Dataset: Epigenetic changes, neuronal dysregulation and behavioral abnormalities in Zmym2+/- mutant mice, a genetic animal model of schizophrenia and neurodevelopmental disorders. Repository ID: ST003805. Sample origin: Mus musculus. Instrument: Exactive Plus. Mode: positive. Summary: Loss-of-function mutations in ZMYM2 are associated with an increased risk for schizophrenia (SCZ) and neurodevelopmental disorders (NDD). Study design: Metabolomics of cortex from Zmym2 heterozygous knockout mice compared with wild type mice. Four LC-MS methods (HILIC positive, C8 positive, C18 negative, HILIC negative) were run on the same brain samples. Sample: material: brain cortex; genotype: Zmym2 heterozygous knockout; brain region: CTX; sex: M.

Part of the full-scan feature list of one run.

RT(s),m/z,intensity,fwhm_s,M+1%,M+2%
586,999.291,9.7e4,3,73,-
586,830.605,8.1e4,6,-,-
586,660.593,7.6e4,3,-,-
586,624.237,7.1e4,4,62,-
586,612.594,2.2e5,5,57,-
586,924.612,1.6e5,6,-,-
586,906.619,1.2e5,7,63,-
586,597.566,1.0e5,3,-,-
586,854.605,8.7e4,5,-,-
586,851.642,8.7e4,2,-,-
586,563.542,8.5e4,4,-,-
586,866.592,7.5e4,6,-,-
586,756.558,7.0e4,5,-,-
587,686.440,1.0e5,11,-,-
587,998.291,9.5e4,3,-,-
587,858.681,7.5e4,7,59,-
587,596.610,7.0e4,18,-,-
587,920.645,1.9e5,3,-,-
587,553.461,3.4e5,10,-,-
587,903.655,1.1e5,4,90,-
587,656.598,1.0e5,3,-,-
587,426.320,9.8e4,3,50,-
587,892.682,7.4e4,2,-,-
588,653.549,1.1e5,4,-,-
588,569.435,1.4e5,9,-,-
588,850.571,1.2e5,4,-,-
588,684.594,1.0e5,3,-,-
588,780.669,1.5e5,4,60,-
588,556.531,1.1e5,6,54,-
588,816.691,4.7e5,5,45,14
588,675.534,3.7e5,3,49,-
588,670.578,2.5e5,3,55,-
588,744.592,2.0e5,5,-,-
588,836.634,1.7e5,3,44,-
589,828.589,2.5e5,4,60,-
589,784.616,8.5e4,11,-,-
589,654.640,7.1e4,3,-,-
589,691.508,8.4e4,3,-,-
589,714.251,7.3e4,2,-,-
589,670.548,1.5e5,3,-,-
589,745.595,1.2e5,4,-,-
589,922.772,1.2e5,6,51,-
589,800.619,2.4e5,6,53,-
590,661.518,5.4e5,3,43,14
590,952.615,1.8e5,3,48,-
590,732.649,1.1e5,3,-,-
590,660.570,1.0e5,3,50,-
590,835.628,1.0e5,5,-,-
590,315.004,7.5e4,6,-,-
590,604.604,3.7e5,3,42,-
590,864.647,3.5e5,5,57,-
590,677.549,2.4e5,3,42,-
590,692.657,7.5e4,3,-,-
590,949.625,7.3e4,3,-,-
591,745.639,8.4e4,8,-,-
591,678.604,7.3e4,3,-,-
591,908.651,3.4e5,3,60,23
591,605.551,2.3e5,4,42,-
591,758.651,1.5e5,9,-,-
591,824.699,4.0e5,3,61,17
591,695.559,3.9e5,3,43,-
591,627.533,2.2e5,4,-,-
591,672.593,1.8e5,4,46,-
591,577.482,1.3e5,11,-,-
591,804.265,7.6e4,4,-,-
591,416.375,7.1e4,272,-,-
591,623.561,8.3e4,3,-,-
591,544.511,7.3e4,3,-,-
592,339.290,3.0e5,4,25,-
592,804.649,2.2e5,4,53,-
592,622.579,1.7e5,4,31,-
592,854.684,1.7e5,3,-,-
592,573.529,1.5e5,8,-,-
592,869.652,1.2e5,3,-,-
592,484.437,9.2e4,21,-,-
592,759.655,7.4e4,7,-,-
592,690.604,4.8e5,3,48,11
592,855.692,1.6e5,3,54,-
592,756.635,1.5e5,6,-,-
592,913.650,1.3e5,3,-,-
592,656.611,1.3e5,3,-,-
592,636.593,1.2e5,4,48,-
592,929.636,1.1e5,3,83,-
592,920.669,7.2e4,3,-,-
592,584.453,7.0e4,14,-,-
592,789.685,4.4e5,3,58,16
592,646.577,1.9e5,3,51,-
592,704.620,1.6e5,3,63,-
592,851.594,1.1e5,4,-,-
592,890.665,9.9e4,2,-,-
592,547.400,9.3e4,3,-,-
592,498.453,8.7e4,20,-,-
592,598.469,8.0e4,11,-,-
592,361.274,7.4e4,3,-,-
592,612.521,7.3e4,19,-,-
592,624.593,7.0e4,2,-,-
592,935.654,4.6e5,4,-,-
592,572.526,4.0e5,7,-,-
592,666.641,3.8e5,3,40,-
592,962.689,1.4e5,3,67,-
